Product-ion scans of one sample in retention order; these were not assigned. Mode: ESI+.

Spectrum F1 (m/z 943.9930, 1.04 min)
strong (>30%): 943.9944
medium (5-30%): 663.3906 283.0720 647.5993 263.0872 903.0056 360.1257 189.0145 688.0092 394.0400 548.5463 372.1647 404.9948 653.0842 799.6126 692.0513 816.1718 269.1022 397.8618 475.1409 510.5312 905.9593

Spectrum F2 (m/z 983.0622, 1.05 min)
strong (>30%): 922.0096
medium (5-30%): 574.0778 849.0574 605.6839 761.1318 480.1125 805.0858 531.1193 513.0462 317.1149 727.0792 483.9878 656.0505 776.8812 702.8351 225.0202 333.0777 327.0826 567.0432 898.0239 923.0767 502.7773

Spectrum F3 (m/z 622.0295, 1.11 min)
strong (>30%): 622.0299
medium (5-30%): 540.0260 315.1148 558.0131 330.1449 375.0030 298.0977 520.4711 354.9689 393.9691 367.1755 560.1662 577.0518 184.0942 261.0268 477.8667 477.9924 309.0555 457.9720 416.9865
weak (<5%): 569.0840 485.0269

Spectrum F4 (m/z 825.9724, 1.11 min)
strong (>30%): 825.9688
medium (5-30%): 577.4151 448.8292 481.9959 537.0529 823.0317 819.9842 474.2361 521.4987 399.1994 645.7935 729.9659 598.8593 236.0206 566.5015 621.4893 535.0178 550.0013 628.1429 739.2230 658.0769 212.0285

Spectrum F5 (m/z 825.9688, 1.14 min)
strong (>30%): 825.9716
medium (5-30%): 354.0641 330.9126 531.0274 552.0228 498.9766 461.5379 634.7115 215.0305 575.8474 604.0046 769.9747 711.2681 484.9430 400.9756 687.9759 709.1747 469.1249 417.9048 732.8779 282.9224 765.2087

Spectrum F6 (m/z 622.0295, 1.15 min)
strong (>30%): 622.0297
medium (5-30%): 540.0062 457.9790 448.4528 323.1375 281.0204 245.0282 309.9628 417.0212 290.9229 351.0001 479.5549 298.9724 415.0667 359.2484 402.9874 374.0709 478.0027 340.0331 399.0292 554.1367 441.0988

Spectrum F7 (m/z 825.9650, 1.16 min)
strong (>30%): 825.9641
medium (5-30%): 592.4171 391.9830 607.9822 533.0112 433.1442 525.0888 501.9799 531.2104 564.9854 592.5029 604.4943 469.9263 493.9889 596.8389 609.0812 441.0165 822.0096 527.0272 581.9268 603.7158 460.1225

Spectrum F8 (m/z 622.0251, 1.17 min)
strong (>30%): 622.0261
medium (5-30%): 369.0433 558.0186 364.1916 321.9686 470.1019 505.0491 586.7006 410.0931 321.0614 333.0899 340.9654 440.9544 388.1337 574.9417 460.0196 476.0009 245.1089 162.0208 542.0125 547.0621 373.9562

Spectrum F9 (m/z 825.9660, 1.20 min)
strong (>30%): 825.9576 822.0007
medium (5-30%): 513.9916 555.5096 581.9686 458.0685 625.5734 823.0244 693.9302 509.7873 282.1269 518.6116 514.3259 762.9753 788.1578 584.8572 715.1058 691.0358 588.8752 617.9607 371.0210 551.2967

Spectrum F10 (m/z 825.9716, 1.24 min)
strong (>30%): 825.9661
medium (5-30%): 693.9750 190.0437 822.0109 695.9372 622.9470 724.5715 822.0877 251.0754 710.9578 798.0146 760.9219 618.1156 266.1460 527.0989 340.0785 693.9335 254.0963 718.8107 583.9487 313.0880 581.9243

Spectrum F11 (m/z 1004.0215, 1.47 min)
strong (>30%): 944.0037 944.9896 740.8849 657.5782 511.0066 480.9973 697.8991 827.5463 529.0155 978.9856 579.9941 759.0432 722.1011 794.8625 457.5604 973.9341 813.7982 576.0998 616.2200 726.9252 328.1768 543.9933

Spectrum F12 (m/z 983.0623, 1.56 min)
strong (>30%): 922.0040
medium (5-30%): 923.0107 715.8839 818.0590 498.4842 779.9358 858.8570 451.1978 299.1142 608.0967 791.7338 841.1716 693.0568 783.4957 705.0025 197.0237 923.0663 725.0333 684.5596 724.0529 641.0995 926.0172

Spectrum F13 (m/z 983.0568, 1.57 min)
strong (>30%): 922.0074 923.0173
medium (5-30%): 943.9926 501.1420 922.1041 326.1646 884.4178 447.0985 480.4517 381.0930 497.4829 319.1244 343.1922 526.4890 543.1410 451.4928 602.0160 743.1123 672.0625 837.0795 753.1923 538.9167

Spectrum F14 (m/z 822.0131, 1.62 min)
strong (>30%): 232.1172 484.8790 599.9682 518.8682 305.0309 700.9409 652.9521 690.8831 530.3259 459.4779 238.1048 300.9199 498.9371 435.0087 647.0795 664.5145 407.1164 658.1011 693.9815 297.0886 513.9759 607.1083

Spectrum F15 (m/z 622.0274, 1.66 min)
strong (>30%): 622.0254 552.6225
medium (5-30%): 558.0132 388.9709 237.1191 506.8691 433.9758 540.0081 327.0272 475.9855 266.8569 303.0749 495.9922 393.0371 261.9956 387.0188 372.9303 350.9679 438.9742 415.9681 395.1657 468.2427

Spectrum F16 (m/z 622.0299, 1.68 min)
strong (>30%): 622.0298
medium (5-30%): 502.4635 260.8947 275.0430 538.0177 398.9414 328.1373 494.9451 393.9867 228.1242 416.0894 540.0089 364.1311 437.1213 473.0521 375.9027 465.1003 531.0247 424.1630 497.1082 312.8350 196.0956

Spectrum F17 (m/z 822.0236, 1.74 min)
strong (>30%): 649.9816 584.5264 639.9518 551.0524 241.0616 259.9426 666.8868 698.2437 574.0732 358.1100 573.0996 812.0394 280.0463 579.8312 494.9820 471.0465 670.8560 554.8847 648.8087 612.0581

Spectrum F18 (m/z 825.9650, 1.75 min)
strong (>30%): 825.9578 823.0142 239.1266
medium (5-30%): 284.9752 511.4474 687.2369 807.9971 645.8589 593.9534 493.1037 736.9379 785.1189 318.0052 344.0847 497.9875 709.1140 659.8810 375.1033 562.0072 713.0535 441.8909 521.0011

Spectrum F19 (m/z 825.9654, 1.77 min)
strong (>30%): 825.9656 822.0207
medium (5-30%): 512.9640 658.7551 745.3254 663.5043 698.1987 511.5438 362.1176 681.8960 582.9979 588.1957 552.4108 638.8769 544.9806 495.0767 573.1136 364.0968 658.9673 571.6102 565.2160 653.0974

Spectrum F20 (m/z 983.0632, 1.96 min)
strong (>30%): 921.9974 923.0125
medium (5-30%): 367.8945 943.9824 828.8014 922.0636 652.0142 666.0143 744.9885 670.0871 736.8819 419.9639 756.9798 274.0582 387.9816 662.0148 782.0316 221.0817 723.2692 355.0728 487.1381 472.0649

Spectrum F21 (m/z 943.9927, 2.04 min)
strong (>30%): 943.9921
medium (5-30%): 320.9819 312.9649 451.4932 693.6180 596.9430 625.9385 398.1449 653.4085 500.0529 816.7795 743.9987 253.0687 679.9586 797.6484 564.0880 446.1766 782.9688 535.1481 663.0085 692.8759 644.7712

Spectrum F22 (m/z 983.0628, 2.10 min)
strong (>30%): 922.0111 923.0210
medium (5-30%): 379.8587 730.0704 497.9338 943.9919 436.0072 687.9723 688.6025 751.4189 591.0970 251.1001 433.1049 635.0517 795.0325 210.0811 718.8932 801.4586 529.9060 923.9915 793.2357 721.0529

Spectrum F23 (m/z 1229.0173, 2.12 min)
strong (>30%): 1229.0081 963.5096
medium (5-30%): 943.9978 792.4524 918.9195 305.2349 341.1589 564.2076 807.0126 767.9201 325.1614 513.9440 812.1575 1000.0705 857.9850 1011.0188 509.5264 866.8895 1004.5218 1097.0463 1029.4559 1087.9830

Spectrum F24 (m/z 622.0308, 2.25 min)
strong (>30%): 622.0297
medium (5-30%): 540.0131 164.9912 456.0039 275.0900 203.0778 285.0878 358.0795 400.4438 495.8524 359.1754 603.2470 349.9930 481.0940 472.0797 394.1591 582.1895 323.1254 583.1036 294.1507 383.0255 546.9745

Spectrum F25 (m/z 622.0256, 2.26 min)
strong (>30%): 540.0064 235.1066 460.1166 429.0094 307.0888 235.0478 423.9933 362.0457 313.1622 227.1222 345.0986 421.1151 225.1357 319.1133 331.1592 434.0164 461.0856 262.1222 246.9208 341.1503 421.0251 386.1532

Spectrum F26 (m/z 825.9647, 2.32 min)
strong (>30%): 825.9611
medium (5-30%): 351.1100 523.5726 647.1180 303.9547 600.5354 645.0390 522.6359 661.0309 428.9110 367.0099 671.1595 430.2159 709.0539 547.1487 456.1888 369.1838 645.9837 656.0129 570.1022 663.1646 533.1379

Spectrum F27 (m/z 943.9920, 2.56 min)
strong (>30%): 943.9888
medium (5-30%): 424.4771 245.1104 433.9891 566.4786 665.1609 610.0406 677.5436 741.6672 614.1783 301.0793 687.1375 448.1703 659.0795 689.1358 398.1235 457.2282 279.0888 665.1152 738.6723 632.5653 459.1225

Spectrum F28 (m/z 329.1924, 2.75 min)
strong (>30%): 327.1760 329.1943
medium (5-30%): 235.0352 197.0941 196.1517 217.0507 169.0565 194.0808 202.1412 201.0995 217.1260 311.1876 191.0335 327.2354 234.1130 327.0911 318.1575 167.0718 327.1338

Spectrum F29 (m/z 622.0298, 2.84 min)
strong (>30%): 622.0249
medium (5-30%): 394.1038 275.1567 402.0425 415.1858 336.1483 551.0313 456.9585 539.9982 271.1466 478.1641 601.1516 219.0164 304.0797 313.0321 323.1460 559.0541 411.1722 175.1128 523.1388 231.0996 349.1785

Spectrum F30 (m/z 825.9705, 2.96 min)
strong (>30%): 825.9623
medium (5-30%): 355.1710 531.4092 654.5827 355.1421 640.1570 392.0807 630.1375 693.9356 699.0945 633.2662 695.0915 486.1085 515.5449 663.2464 791.3819 341.0333 573.1528 475.0761 607.0770 649.7405 539.1203

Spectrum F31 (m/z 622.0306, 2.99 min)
strong (>30%): 622.0268
medium (5-30%): 465.0665 540.0028 386.1458 227.1157 539.1945 270.1369 325.1581 323.1182 619.2446 584.3282 510.0865 200.0791 558.0146 315.0789 424.4789 189.1275 351.1790 318.1274 367.1648 404.1253 487.1673

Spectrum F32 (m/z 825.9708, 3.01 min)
strong (>30%): 825.9680
medium (5-30%): 509.6182 676.7805 375.1317 384.1834 456.9785 496.0869 365.2197 394.1668 433.1470 310.1626 501.1059 297.0934 355.1920 486.1687 670.2252 726.0515 642.1445 332.9321 465.0933 553.2499 777.3168

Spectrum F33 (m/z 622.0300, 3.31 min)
strong (>30%): 622.0321
medium (5-30%): 395.0322 487.0242 419.0755 269.0540 521.7440 578.1511 541.0141 581.0793 558.5193 283.0644 588.2667 427.0214 329.9738 205.1586 213.1261 390.1175 494.0902 431.0863 492.1450 298.0415 349.1081

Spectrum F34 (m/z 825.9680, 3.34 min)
strong (>30%): 825.9637
medium (5-30%): 515.1342 347.0786 380.0430 180.1088 405.1669 822.0583 309.1821 586.6075 721.1769 476.0916 498.2319 685.1349 488.0815 416.0719 660.2474 415.1634 305.1470 472.2610 477.1888 397.1122 211.0721

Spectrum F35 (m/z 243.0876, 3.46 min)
strong (>30%): 243.0850 198.0684 216.0771 172.0883
medium (5-30%): 199.0653 198.1834 183.0556 171.0684 173.1033 174.0944 200.0873 184.0692 197.0870 181.0500 170.0713 180.1704 218.0889
weak (<5%): 199.0951

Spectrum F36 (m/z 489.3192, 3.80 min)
strong (>30%): 287.0562
medium (5-30%): 197.1288 239.1739 391.2643 234.1014 293.0883 377.2454 311.1957 263.1384 421.0694 227.0900 267.1757 329.1724 391.1796 245.1479 299.1848 355.2336 236.1982 285.1152 329.2086 229.1187 438.2450

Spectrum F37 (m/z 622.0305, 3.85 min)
strong (>30%): 622.0269
medium (5-30%): 619.3145 368.1226 227.1404 464.2319 366.1287 459.1022 558.2412 380.1175 620.3595 273.1495 439.1519 421.1767 575.3431 223.1044 237.0511 362.1568 503.0813 390.1963 413.9972 531.6573 213.0402

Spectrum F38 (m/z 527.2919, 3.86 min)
strong (>30%): 222.0856 525.3043 398.1703 199.1477 433.1510 296.1100 327.1250 302.1541 388.1015 221.1150 251.1466 405.1657 469.2615 395.1527 290.2093 407.2245 481.0569 297.1488 497.2025 212.1167 236.9989 464.0645

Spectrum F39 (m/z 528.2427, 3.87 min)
strong (>30%): 528.2438
medium (5-30%): 321.1479 511.2141 510.2428 301.1510 327.1792 398.1718 337.1008 193.0811 469.2014 231.1160 469.2638 250.0846 319.1643 370.2495 510.2811 294.1242 400.2391 352.1932 385.1999 295.1512 236.1106

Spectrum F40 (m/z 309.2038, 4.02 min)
strong (>30%): 309.2034
medium (5-30%): 221.1057 306.0978 215.1071 254.8715 271.1368 271.0961 215.1480 247.0865 302.0541 197.1138 207.0994 247.1106 257.0703 227.1202 175.0865 233.0107 297.1109 262.0874 291.1228 220.0257 303.0003

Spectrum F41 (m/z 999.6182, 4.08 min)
strong (>30%): 511.3024 512.3062
medium (5-30%): 513.3094

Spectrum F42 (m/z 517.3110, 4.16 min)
strong (>30%): 517.3140 499.3089 203.1045 237.1650
medium (5-30%): 373.2027 171.1239 321.1779 425.3009 439.2890 423.2896 173.1295 187.0435 241.1634 427.2377 218.0117 287.1260 283.1273 439.2020 289.1946 253.1123 307.1846 355.1943

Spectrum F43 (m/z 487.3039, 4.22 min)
strong (>30%): 487.3016 453.3018
medium (5-30%): 225.1595 231.1392 207.1150 335.1981 225.1226 255.1337 429.3130 193.1243 411.2850 426.3172 325.2145 384.1946 276.1560 241.1550 253.1290 209.1340 175.1513 219.1437 469.3330 255.1693

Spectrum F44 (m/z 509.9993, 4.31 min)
strong (>30%): 424.4693 249.1006 429.3012 209.1170 227.1759 475.2936 385.2372 473.2831 420.2874 371.2623 353.2075 457.2271 252.9837 430.3196 476.1092 427.2826 427.2450 429.2652 493.3702 257.1534 254.1244 376.1273

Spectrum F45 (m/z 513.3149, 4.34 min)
strong (>30%): 513.3187
medium (5-30%): 455.2761 511.2982 239.1489 453.2540 281.1865 377.2261 419.2610 335.0435 176.1586 203.1410 281.1356 315.1917 410.2784 385.2018 461.2671 493.3132 320.1881 224.1553 469.2899 227.1431 266.1499

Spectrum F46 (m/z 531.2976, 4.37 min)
strong (>30%): 529.3145 470.2614
medium (5-30%): 528.2993 511.3018 467.2680 467.3285 479.2595 221.1586 498.2917 513.2703 287.0578 201.1695 233.1565 345.1998 263.1418 315.1653 341.1502 279.1315 252.1043 261.0735 243.1013 193.1273

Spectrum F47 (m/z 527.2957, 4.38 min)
strong (>30%): 469.2540 527.2968 470.2577
medium (5-30%): 525.2791 471.2706 427.2458 251.1669 295.1266 511.3031
weak (<5%): 189.0926 417.0782 255.1843 467.2789 259.1374 344.1580 459.1706 494.2814 254.1262 245.1278 496.2522 257.0724 275.1074

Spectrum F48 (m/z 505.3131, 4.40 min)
strong (>30%): 427.2784 469.2957 363.2656 345.1943 409.2715 353.2514 201.1285 470.3057 429.2599
medium (5-30%): 329.2141 187.1467 391.2543 269.1501 399.2827 397.2402 215.1440 393.2764 347.1974 233.1575 319.1888 503.2916 283.2010

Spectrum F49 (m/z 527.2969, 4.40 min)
strong (>30%): 469.2584 527.2959
medium (5-30%): 467.2695 265.2070 470.2632 511.3009 509.2857 525.2902 217.1160 328.1369 239.0602 215.1237 465.3395 257.1930 169.1052 229.1177 210.0832 463.2821 367.3117 495.1475 395.2205 451.2744

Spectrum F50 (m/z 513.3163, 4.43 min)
strong (>30%): 513.3154 511.3031
medium (5-30%): 340.2355 511.2718 497.2929 273.1170 257.1201 453.2899 455.2689 441.2176 405.2773 351.2307 179.1056 173.1354 343.1858 369.2697 454.2817 200.1535 200.1127 438.2602 184.0971 439.3171

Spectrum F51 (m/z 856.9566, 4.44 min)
strong (>30%): 390.2325 498.2158 661.3856 499.2174 853.4348
medium (5-30%): 598.1165 541.3326 710.3646 838.3663 504.3650 394.1124 506.2413 597.2954 599.2952 367.1723 513.3184 848.4409 393.2597 446.2220 641.7537 355.2709 744.3304

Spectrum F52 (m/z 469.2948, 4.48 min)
strong (>30%): 409.2772 427.2760 299.1754 391.2613
medium (5-30%): 199.1152 269.1508 226.1351 467.2148 239.1771 327.1968 394.2554 275.1273 382.1939 311.1564 411.2496 223.1367 353.2041 227.1098 347.2071 203.1782 173.0920 333.1738

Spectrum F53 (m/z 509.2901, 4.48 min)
strong (>30%): 509.2894 451.2436
medium (5-30%): 452.2453 453.2584 257.1498 285.2248 445.2959 213.1612 429.2540 273.1898 269.1178 506.2370 187.1450 201.1185 453.9381 334.1902 286.2087 218.1166 297.0581 309.2175 306.0134 445.2587

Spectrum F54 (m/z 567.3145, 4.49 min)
strong (>30%): 567.3135
medium (5-30%): 435.1436 245.0141 329.1246 565.2601 551.1744 349.0412 519.1964 498.1137 414.2897 485.8909 514.2986 198.1911 537.2377 351.1321 485.2921 267.1900 439.2362 530.2524 285.2415 355.1736 385.0921

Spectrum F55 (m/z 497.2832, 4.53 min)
strong (>30%): 483.3114 406.2634 199.1092 337.0383 401.1848 495.3031 267.1315 246.1192 319.1838 328.1574 480.2751 239.0401 439.6885 209.0919 233.1483 279.2117 183.1205 362.2108 371.2572 497.2818 230.1608 355.2657

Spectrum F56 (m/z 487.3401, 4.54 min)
strong (>30%): 487.3364 206.1670 471.3202 441.2864
medium (5-30%): 283.1687 179.1069 183.1166 233.1449 451.2529 199.1490 203.1117 357.2765 469.3321 423.2824 379.2323 442.3003 335.2103 381.2332 370.1360 395.2552 271.2083 211.1083

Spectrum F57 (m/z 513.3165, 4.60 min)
strong (>30%): 513.3177 497.2958 511.3046 453.2316 239.1362
medium (5-30%): 199.1419 379.1212 509.9095 511.2570 387.3063 185.1321 305.2435 275.1631 425.2423 383.1871 459.0879 260.1227 331.1157 201.0850 467.2964 255.1765 281.1180

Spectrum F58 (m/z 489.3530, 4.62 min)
strong (>30%): 489.3564 435.2987 487.3160 471.2994
medium (5-30%): 339.2301 285.1501 197.1272 400.2159 299.0845 423.3184 441.2818 372.2733 365.2395 313.1865 453.3485 213.1695 413.2611 438.3102 247.1371 233.1462 271.1471 395.0719

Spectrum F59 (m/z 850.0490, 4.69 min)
strong (>30%): 807.9999
medium (5-30%): 808.9947 353.2252 354.2320 519.2678 517.2807
weak (<5%): 458.7315 632.1776 325.1929 197.1228 518.3267 523.2745 369.1901 455.3132 516.2684 670.1946 606.6499 310.0915 661.2688 261.1091 735.1959 738.5947

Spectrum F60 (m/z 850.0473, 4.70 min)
strong (>30%): 808.0007
medium (5-30%): 809.0101 353.2310 354.2285 469.3013 516.3355 446.2602 569.2513
weak (<5%): 453.1464 517.3398 513.3303 519.2584 499.2675 561.0930 583.6233 259.0886 519.2941 407.7114 810.0110 369.1325 406.2036 285.0593

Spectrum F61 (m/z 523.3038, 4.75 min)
strong (>30%): 523.2982
medium (5-30%): 203.1448 257.1837 503.2910 355.2253 393.2409 361.2194 476.2614 297.1856 515.3005 365.2135 267.1349 388.1972 378.2227 433.2794 233.1490 227.1756 315.1129 262.1898 304.2100 322.1722 167.0860

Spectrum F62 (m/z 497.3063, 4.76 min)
strong (>30%): 369.2801 415.2946 483.3050 397.2702 244.1430 287.2336 209.0759 203.1806 267.1768 397.2146 381.2380 387.2931 463.2237 201.1278 220.1386 181.0935 323.2030 495.2427 221.1640 219.1716 300.3072 356.2739

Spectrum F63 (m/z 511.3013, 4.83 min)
strong (>30%): 511.3067 453.2579
medium (5-30%): 438.3039 435.2519 401.2557 428.2643 454.2603 231.1387 175.1590 206.2064 367.0399 378.1825 324.9871 346.1760 209.1152 293.2159 283.1219 318.1757 465.2687 491.3156 497.2460 234.1718

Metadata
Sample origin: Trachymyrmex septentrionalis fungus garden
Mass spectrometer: maXis
Method: C18 reversed phase, ESI, maXis Q-TOF
Extract: dichloromethane/methanol
Material: fungus garden
Project: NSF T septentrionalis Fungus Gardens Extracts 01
